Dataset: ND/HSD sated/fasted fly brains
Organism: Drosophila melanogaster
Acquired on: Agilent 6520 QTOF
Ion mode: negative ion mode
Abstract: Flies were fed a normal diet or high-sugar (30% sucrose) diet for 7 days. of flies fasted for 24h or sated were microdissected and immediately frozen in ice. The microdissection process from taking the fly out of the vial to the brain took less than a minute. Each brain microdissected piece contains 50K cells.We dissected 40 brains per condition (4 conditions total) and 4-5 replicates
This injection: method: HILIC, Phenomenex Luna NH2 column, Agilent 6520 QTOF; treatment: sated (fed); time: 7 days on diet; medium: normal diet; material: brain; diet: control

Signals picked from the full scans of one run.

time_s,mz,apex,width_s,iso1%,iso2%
725,150.885,1.2e4,30,-,-
725,566.580,3.8e3,28,-,-
726,562.586,1.7e4,29,-,-
726,386.714,7.4e3,29,-,-
726,154.879,4.2e3,32,-,-
727,504.628,1.4e4,29,-,-
727,556.596,4.3e3,29,-,-
730,955.972,1.7e4,20,24,31
730,1033.988,3.9e3,30,26,-
731,444.672,1.8e4,29,-,-
731,326.758,1.5e4,26,-,-
731,558.592,1.4e4,29,-,-
731,328.755,1.2e4,29,-,-
731,330.752,5.6e3,29,-,-
731,212.838,4.4e3,29,-,-
732,576.563,2.6e3,23,-,-
735,316.806,3.0e3,8,-,-
737,338.933,3.8e3,20,-,-
737,258.846,3.4e3,14,-,-
737,256.850,3.3e3,16,-,-
740,280.894,3.3e3,24,-,-
740,444.898,2.9e3,24,-,-
740,420.936,2.6e3,20,-,-
741,387.024,1.7e4,42,-,-
741,320.970,5.8e3,31,-,-
741,444.980,4.7e3,30,-,-
741,550.944,3.9e3,29,-,-
741,362.897,3.6e3,27,-,-
741,526.900,2.9e3,25,-,-
742,305.022,2.0e4,44,10,-
742,362.978,8.2e3,29,11,33
742,469.026,8.0e3,38,15,-
742,280.974,5.4e3,40,-,-
744,223.019,1.2e4,49,-,-
744,222.935,4.4e3,43,-,-
744,402.974,4.3e3,12,14,-
744,526.982,3.3e3,25,-,-
745,141.016,1.5e5,61,5,1
745,198.971,3.6e3,23,-,-
745,154.061,3.4e3,24,-,-
745,388.939,2.8e3,30,-,-
745,152.938,2.8e3,44,-,-
745,484.976,2.7e3,17,-,-
746,59.014,3.1e4,62,4,-
746,386.941,7.4e3,32,-,-
746,468.943,5.9e3,28,14,-
746,509.015,3.4e3,37,-,-
746,218.102,2.6e3,15,-,-
747,304.938,6.6e3,36,-,-
747,508.937,3.2e3,8,-,-
748,426.938,3.2e3,25,-,-
749,402.977,3.9e3,16,-,-
751,574.990,4.6e3,44,-,-
751,232.923,4.4e3,19,-,-
751,551.026,4.2e3,35,-,-
751,705.991,3.4e3,35,-,-
751,344.934,2.9e3,28,-,-
753,128.035,2.6e3,14,-,-
763,427.015,6.9e3,46,-,-
764,345.014,1.3e4,57,-,-
764,492.988,7.4e3,49,19,-
764,263.011,5.2e3,60,10,-
767,532.979,4.4e3,43,-,-
768,410.986,1.4e4,52,-,-
769,450.977,6.1e3,42,13,-
770,328.983,1.7e4,56,10,-
771,516.949,3.3e3,37,15,-
775,434.947,5.3e3,41,-,-
775,181.008,5.0e3,63,-,-
776,246.980,1.8e4,55,-,-
776,368.975,7.9e3,50,12,-
776,352.944,5.9e3,40,10,-
777,286.973,8.1e3,44,8,-
777,204.969,5.2e3,58,-,-
777,270.940,4.6e3,56,-,-
778,176.983,1.6e4,94,10,7
790,276.941,2.7e3,73,-,-
791,198.965,4.2e3,79,-,-
791,228.931,2.9e3,82,-,-
791,310.932,2.9e3,36,-,-
792,294.902,4.5e3,70,-,-
792,352.861,2.5e3,76,-,-
810,188.938,8.4e3,113,4,-
837,122.967,2.7e3,122,-,-
842,254.957,2.7e3,33,25,-
847,978.985,2.8e3,12,89,-
849,173.104,5.0e3,97,-,-
856,964.970,2.7e3,14,109,-
871,204.913,3.0e3,190,-,-
881,806.989,3.5e3,30,-,-
883,194.939,3.2e3,163,-,-
883,207.069,3.0e3,281,-,-
940,287.050,3.3e3,11,-,-
941,132.030,4.3e4,14,6,1
941,154.011,1.1e4,14,-,-
941,169.985,6.0e3,13,-,-
941,115.003,2.5e3,15,-,-
949,147.049,3.0e3,12,-,-
950,128.035,5.8e3,14,-,-
950,184.001,5.5e3,15,-,-
952,146.045,4.4e4,14,-,-
952,662.101,5.2e3,13,26,-
953,540.052,9.2e3,13,16,-
954,168.027,6.7e3,17,6,-
981,132.936,3.2e3,150,-,-
983,220.887,3.5e3,67,-,-
984,138.941,3.3e3,95,-,-
1062,258.038,5.1e3,11,-,-
1091,258.921,3.0e3,45,-,-
1091,560.140,2.9e3,11,26,-
1096,172.958,3.0e4,137,-,-
1096,232.925,2.9e4,69,-,-
1096,154.947,2.2e4,142,-,-
1096,286.912,9.6e3,46,-,-
1096,136.937,5.2e3,121,-,-
1096,173.958,3.2e3,107,-,-
1096,370.868,3.0e3,65,-,-
1096,174.956,2.9e3,48,-,-
1096,210.924,2.7e3,38,-,-
1097,292.891,1.0e4,56,-,-
1097,310.902,5.7e3,65,24,-
1097,288.909,5.4e3,47,-,-
1105,306.077,1.8e4,20,15,9
1105,233.925,4.7e3,68,-,-
1105,234.923,4.0e3,45,-,-
1105,258.922,3.5e3,47,-,-
1106,208.935,4.5e3,37,-,-
1106,364.889,4.1e3,41,-,-
1121,396.865,5.8e3,22,36,22
1121,248.972,5.7e3,9,-,-
1122,291.084,8.2e3,5,-,-
1122,336.899,7.0e3,37,30,19
1122,474.842,4.3e3,14,37,27
1123,329.030,1.9e4,8,14,3
1123,351.012,4.1e3,8,12,-
1124,275.090,3.1e3,5,-,-
1127,188.056,9.2e3,10,-,-
1127,344.005,6.1e3,9,11,-
1130,130.051,5.1e4,10,6,-
1130,88.041,6.2e3,10,-,-
1130,115.004,5.9e3,11,-,-
1131,174.041,2.7e5,10,9,2
1131,156.029,4.9e3,11,18,-
1131,371.070,3.9e3,9,-,-
1132,196.022,7.9e3,9,11,-
1132,211.996,3.6e3,9,-,-
1133,114.020,6.0e3,10,-,-
1142,119.036,1.1e4,9,-,-
1142,116.978,2.5e3,5,-,-
1143,154.964,1.7e4,5,-,-
1143,232.941,7.0e3,5,-,-
1143,241.018,5.2e3,5,-,-
1143,194.957,2.6e3,5,-,-
1144,121.045,8.5e3,5,-,-
1144,292.909,4.2e3,5,-,-
1144,237.005,3.9e3,5,-,-
1148,96.976,3.7e3,7,-,-
1148,498.981,3.1e3,7,-,-
1149,421.004,6.5e3,7,11,-
1150,174.050,2.6e4,6,-,-
1150,130.060,4.6e3,6,-,-
1152,172.967,2.4e4,6,-,-
1152,154.956,1.6e4,6,-,-
1152,175.052,6.4e3,6,-,-
1152,174.965,2.9e3,6,-,-
1155,606.077,9.5e3,10,27,5
1155,474.844,2.8e3,14,-,-
1156,291.088,3.4e3,4,17,-
1157,292.893,6.0e3,13,19,-
1157,274.894,2.6e3,9,-,-
1157,425.083,2.6e3,9,24,23
1158,336.899,7.2e3,15,27,-
1159,366.928,3.1e3,8,-,-
1160,288.950,5.3e3,10,-,-
1160,258.922,4.3e3,13,-,-
1160,116.964,2.7e3,17,-,-
1161,232.925,1.2e4,9,-,-
1161,310.903,2.6e3,14,-,-
1162,172.959,2.8e4,16,-,-
1162,565.048,6.9e3,8,21,-
1162,136.938,5.3e3,11,-,-
1162,173.959,3.0e3,16,-,-
1163,154.949,2.0e4,16,-,-
1167,361.075,2.8e4,6,-,-
1167,502.010,7.1e3,5,27,22
1167,424.034,7.1e3,6,-,-
1167,368.038,4.6e3,6,-,-
1167,360.073,3.5e3,7,-,-
1167,439.051,2.7e3,5,-,-
1167,517.027,2.6e3,4,-,-
1168,346.056,7.6e4,7,13,-
1168,291.082,8.0e3,5,-,-
1168,312.892,3.6e3,5,-,-
1169,444.032,9.2e3,7,16,-
1169,466.015,2.9e3,7,-,-
1170,459.051,3.5e3,6,-,-
1170,112.938,3.1e3,7,-,-
1174,121.030,2.0e5,18,8,1
1174,165.019,1.7e5,18,9,-
1174,187.001,3.0e3,14,-,-
1175,77.041,1.3e4,17,7,-
1175,284.978,4.0e3,13,-,-
1176,1040.042,1.3e4,4,27,-
1176,705.992,4.1e3,4,-,-
1185,314.901,6.9e3,11,-,-
1188,336.887,3.2e3,28,-,-
1189,216.928,1.2e4,37,-,-
1189,194.946,9.1e3,33,-,-
1189,198.918,5.1e3,39,-,-
1191,176.938,1.1e4,35,-,-
1192,330.887,3.5e3,5,-,-
1192,356.859,3.2e3,21,-,-
1195,232.906,4.7e3,24,-,-
1196,334.878,6.0e3,33,-,-
1197,352.858,2.5e3,39,-,-
1199,254.914,7.7e3,34,-,-
1201,78.960,2.9e3,51,-,-
1201,96.970,2.9e3,36,-,-
1202,314.893,1.1e4,25,-,-
1202,236.904,1.0e4,33,-,-
1202,356.850,3.7e3,21,-,-
1202,394.847,2.7e3,28,-,-
1203,174.947,3.8e4,43,-,-
1205,156.938,3.0e3,38,-,-
1206,436.817,2.8e3,34,-,-
1208,434.816,5.6e3,20,-,-
1209,314.884,1.1e4,10,-,-
1209,374.847,7.2e3,22,18,26
1209,296.871,7.0e3,27,15,-
1209,398.854,2.8e3,17,-,-
1209,235.913,2.5e3,19,-,-
1210,372.857,5.3e3,20,25,-
1210,450.835,2.7e3,22,-,-
1211,336.894,3.3e3,14,-,-
1211,313.890,2.6e3,16,-,-
1212,234.914,2.0e4,21,-,-
1212,312.891,1.4e4,19,-,-
1212,252.924,1.0e4,21,-,-
1212,294.881,7.6e3,19,-,-
1212,390.868,6.0e3,18,24,-
1212,330.900,5.6e3,9,16,-
1212,338.888,5.0e3,18,-,-
1212,392.858,3.4e3,21,-,-
1212,476.830,3.1e3,21,43,-
1212,408.878,2.6e3,17,25,-
1212,432.823,2.5e3,20,-,-
1213,272.870,2.6e3,28,-,-
1214,291.083,9.0e3,15,11,-
1219,121.030,1.7e5,13,8,1
1219,165.019,1.5e5,12,10,1
1220,77.041,1.1e4,14,7,-
1222,386.033,5.0e3,8,17,16
1224,611.144,2.7e4,9,27,16
1224,633.126,4.0e3,8,25,17
1224,305.070,2.9e3,8,32,-
1224,649.098,2.6e3,7,-,-
1225,272.882,9.5e3,10,21,-
1227,194.907,8.1e3,7,-,-
1229,643.116,3.9e3,10,30,20
1234,396.863,3.7e3,12,-,-
1237,362.052,1.3e4,8,15,-
1244,194.933,2.8e3,7,10,-
1262,347.040,1.4e4,10,13,-
1263,1040.037,6.5e3,11,-,-
1273,210.918,2.6e3,70,-,-
1287,156.946,2.8e3,73,-,-
1287,286.912,2.6e3,51,-,-
1297,210.914,2.5e3,10,-,-
1298,191.020,1.8e4,13,8,-
1298,196.037,2.6e3,13,-,-
1299,197.040,8.9e4,12,-,-
1299,378.991,2.8e4,14,15,10
1299,456.968,5.7e3,19,22,18
1299,372.971,5.5e3,17,25,13
1299,134.036,3.1e3,12,-,-
1300,116.026,1.4e4,12,-,-
1300,301.014,1.2e4,12,-,-
1300,377.994,7.6e3,14,-,-
1301,294.993,3.1e3,12,-,-
1302,300.017,4.0e3,14,-,-
1303,205.035,5.0e3,16,-,-
1329,167.979,6.9e3,10,-,-
1330,323.933,7.3e3,10,15,-
1330,245.955,4.5e3,8,-,-
1330,401.910,4.5e3,10,21,14
1330,149.968,2.8e3,8,-,-
1331,156.946,5.2e3,103,-,-
1331,270.882,2.7e3,72,-,-
1350,119.036,9.5e3,23,6,-
1350,1040.039,5.9e3,39,28,-
1350,806.989,3.6e3,42,-,-
1350,705.991,2.9e3,62,21,-
1356,207.070,3.8e3,161,-,-
1359,194.939,4.6e3,233,-,-
1359,208.935,3.3e3,109,-,-
1359,252.924,2.5e3,66,-,-
1360,426.022,2.4e4,11,13,3
1360,441.040,1.3e4,10,-,-
1360,440.039,2.9e3,10,-,-
1371,270.882,3.0e3,98,-,-
1373,132.936,3.0e3,133,-,-
1376,210.919,4.4e3,255,-,-
1378,116.963,4.0e3,187,-,-
1388,338.987,3.6e3,14,-,-
1388,345.009,2.6e3,12,-,-
1393,122.035,2.6e3,7,-,-
1444,427.006,2.5e3,13,22,-
1458,234.920,5.0e3,5,-,-
1515,534.809,7.4e3,457,45,-
1517,136.937,1.5e4,332,-,-
1517,119.036,7.8e3,41,12,-
1517,270.881,3.0e3,120,-,-
1518,172.958,8.8e4,333,-,-
1518,232.925,2.6e4,403,-,-
1518,173.958,9.5e3,325,-,-
1518,293.891,3.7e3,156,-,-
1518,656.792,2.6e3,353,-,-
1519,536.807,2.7e3,403,34,-
1520,258.921,1.2e4,366,-,-
1520,156.946,6.0e3,93,-,-
1520,257.925,3.2e3,342,-,-
1521,154.948,6.0e4,343,-,-
1521,155.947,6.8e3,136,-,-
1523,312.897,4.5e3,230,22,-
1524,194.939,5.2e3,112,-,-
1524,208.935,3.6e3,133,-,-
1524,192.904,2.7e3,215,-,-
1525,579.816,2.7e3,363,-,-
1526,234.919,5.6e3,182,-,-
1532,398.863,5.8e3,452,-,-
1561,312.900,3.3e3,6,-,-
1563,293.893,3.4e3,18,-,-
1573,312.900,3.9e3,78,-,-
1574,705.991,2.6e3,13,-,-
1589,270.881,2.7e3,46,-,-
1619,214.914,2.6e3,114,-,-
1620,155.947,5.6e3,109,-,-
1620,412.825,4.7e3,420,-,-
1622,577.819,2.8e3,375,-,-
1624,517.852,3.3e3,288,-,-
1625,225.011,7.3e3,18,19,-
1625,274.881,4.6e3,227,-,-
1626,578.816,5.6e3,394,-,-
1628,336.899,4.2e4,298,23,16
1628,335.902,1.0e4,256,-,-
1628,310.902,9.2e3,196,25,-
1628,233.924,4.8e3,344,-,-
1628,294.888,4.2e3,322,19,15
1628,318.888,2.8e3,283,-,-
1629,396.865,2.6e4,448,31,-
1629,292.891,2.2e4,208,-,-
1629,474.842,1.9e4,479,-,-
1629,456.832,7.0e3,451,-,-
1629,414.874,6.6e3,437,-,-
1629,440.872,5.8e3,268,-,-
1629,156.946,5.1e3,92,-,-
1629,439.875,3.0e3,241,-,-
1629,552.818,2.8e3,319,-,-
1629,430.834,2.6e3,216,-,-
1630,314.026,1.6e4,7,37,-
1630,293.891,5.0e3,94,-,-
1630,500.839,3.4e3,281,43,-
1630,270.882,2.7e3,53,-,-
1631,352.858,5.8e3,208,-,-
1631,370.868,5.6e3,207,-,-
1631,288.911,2.8e3,6,-,-
1632,395.868,6.3e3,432,-,-
1632,518.849,6.3e3,339,-,-
1633,473.845,4.6e3,405,-,-
1634,475.842,7.0e3,480,-,-
1635,519.849,2.7e3,134,-,-
1642,255.234,3.7e3,27,19,-
1643,695.464,4.1e3,10,43,-
1644,851.419,2.9e3,10,52,-
1646,697.480,4.4e3,11,45,-
1646,853.434,3.5e3,11,69,-
1653,248.973,9.1e3,44,-,-
1657,476.840,5.4e3,478,-,-
1660,210.922,3.9e3,109,-,-
1664,288.910,2.9e3,175,-,-
1665,312.904,2.8e3,75,32,-
1677,233.924,3.2e3,140,-,-
1678,210.924,3.6e3,131,-,-
1686,457.832,2.5e3,352,-,-
1692,468.239,6.7e3,20,61,-
1693,937.485,4.8e3,18,55,-
1700,939.501,3.9e3,29,-,-
1704,469.247,5.9e3,29,60,-
1802,248.972,2.5e3,16,-,-
1852,395.866,2.7e3,10,-,-
1856,248.972,2.8e3,13,-,-
1867,955.971,3.5e4,4,20,32
1867,255.233,3.2e3,163,22,-
1880,248.973,3.1e3,92,-,-
1959,210.924,2.7e3,98,-,-
1984,173.956,2.5e3,22,-,-
2036,210.924,2.8e3,69,-,-
2064,248.975,3.2e3,6,-,-
2073,248.973,3.5e3,192,-,-
